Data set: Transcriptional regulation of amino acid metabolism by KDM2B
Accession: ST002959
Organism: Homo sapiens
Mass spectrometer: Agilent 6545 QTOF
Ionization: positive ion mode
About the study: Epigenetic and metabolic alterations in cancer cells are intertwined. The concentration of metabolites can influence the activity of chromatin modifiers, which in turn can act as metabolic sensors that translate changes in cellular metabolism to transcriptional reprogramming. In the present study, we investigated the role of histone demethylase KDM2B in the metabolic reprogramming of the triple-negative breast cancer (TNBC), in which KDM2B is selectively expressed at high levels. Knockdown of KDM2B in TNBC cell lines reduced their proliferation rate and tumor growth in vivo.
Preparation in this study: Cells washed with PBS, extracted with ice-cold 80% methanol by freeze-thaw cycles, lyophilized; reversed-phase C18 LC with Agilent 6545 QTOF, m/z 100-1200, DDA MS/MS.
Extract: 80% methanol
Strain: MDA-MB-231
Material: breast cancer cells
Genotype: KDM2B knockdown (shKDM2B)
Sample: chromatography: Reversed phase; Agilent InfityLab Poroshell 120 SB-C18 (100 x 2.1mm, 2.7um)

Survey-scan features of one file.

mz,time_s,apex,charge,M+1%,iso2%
153.091,666,1.7e5,-,-,-
247.237,666,1.7e5,-,-,-
316.211,667,1.5e5,-,-,-
243.158,667,3.4e5,-,-,-
229.143,668,3.1e5,-,-,-
246.170,668,1.9e5,-,-,-
274.201,669,5.0e5,1,14,-
463.206,670,2.8e5,-,-,-
508.264,670,1.6e5,1,26,-
867.670,670,2.3e5,2,67,-
227.212,670,2.1e5,-,-,-
867.921,670,2.1e5,-,-,-
292.175,670,2.1e5,-,-,-
204.123,672,9.8e5,1,9,-
113.060,672,7.5e5,-,-,-
255.170,672,5.6e5,1,17,-
179.107,672,1.1e6,-,-,-
1014.543,672,1.4e5,2,77,-
196.133,673,4.3e5,-,-,-
169.086,673,2.2e5,-,-,-
224.164,673,1.7e5,-,-,-
416.265,673,1.5e5,1,30,-
220.154,674,1.1e6,1,10,-
231.159,674,8.3e5,-,-,-
260.185,674,4.7e5,-,-,-
203.128,674,4.3e5,-,-,-
217.143,674,3.3e5,-,-,-
830.589,674,2.0e5,-,-,-
248.185,674,1.6e5,-,-,-
225.109,674,1.4e5,-,-,-
150.015,674,1.3e5,-,-,-
137.096,674,2.1e5,-,-,-
144.065,674,1.5e5,-,-,-
299.233,676,2.3e5,-,-,-
295.096,676,2.0e5,1,22,-
276.216,676,1.9e5,-,-,-
183.101,676,1.6e5,-,-,-
269.091,676,1.4e5,-,-,-
766.622,676,1.4e5,-,-,-
766.776,677,1.4e5,-,-,-
699.883,678,4.4e5,2,85,-
798.829,678,1.7e5,-,-,-
365.254,679,2.2e5,-,-,-
337.222,679,1.7e5,-,-,-
105.072,680,3.6e5,-,-,-
816.436,680,2.3e5,-,-,-
1019.791,680,2.2e5,2,150,-
183.149,681,5.4e5,1,10,-
276.180,681,4.9e5,1,12,-
1020.044,681,3.0e5,-,-,-
304.211,681,2.8e5,1,13,-
816.237,681,2.7e5,-,-,-
816.036,681,2.4e5,-,-,-
255.159,681,2.1e5,-,-,-
1020.546,681,1.8e5,-,-,-
316.227,681,1.6e5,-,-,-
818.945,682,1.9e5,2,67,-
241.143,682,1.7e5,-,-,-
157.122,683,2.4e5,-,-,-
873.671,683,2.2e5,2,55,-
816.636,683,1.4e5,-,-,-
351.212,684,2.9e5,2,46,-
909.829,684,2.6e5,-,-,-
362.751,684,2.3e5,2,40,-
779.793,684,2.0e5,-,-,-
952.741,684,1.7e5,-,-,-
1023.431,684,1.4e5,2,63,-
959.674,684,6.1e5,1,17,-
959.879,684,5.2e5,-,-,-
959.477,684,5.0e5,1,31,-
960.076,684,4.0e5,-,-,-
235.144,684,4.0e5,-,-,-
714.726,684,3.2e5,-,-,-
910.050,684,2.6e5,-,-,-
909.939,684,2.6e5,-,-,-
857.570,684,2.0e5,-,-,-
744.952,684,1.9e5,-,-,-
819.348,684,1.9e5,-,-,-
910.161,684,1.7e5,-,-,-
287.191,684,1.4e5,-,-,-
243.206,685,7.8e5,1,13,-
169.122,685,3.3e5,-,-,-
744.680,685,3.0e5,-,-,-
960.277,685,2.1e5,-,-,-
846.365,685,1.9e5,-,-,-
390.248,685,1.7e5,-,-,-
877.482,685,1.4e5,-,-,-
316.211,685,1.3e5,-,-,-
959.274,685,1.3e5,-,-,-
181.038,686,5.0e5,-,-,-
857.369,686,2.4e5,-,-,-
207.137,686,2.1e5,-,-,-
939.847,686,1.7e5,-,-,-
206.211,687,8.8e5,-,-,-
183.135,687,8.6e5,1,10,-
769.151,687,4.0e5,-,-,-
845.966,687,3.7e5,-,-,-
237.148,687,1.8e5,-,-,-
228.214,687,1.4e5,-,-,-
744.860,687,1.4e5,-,-,-
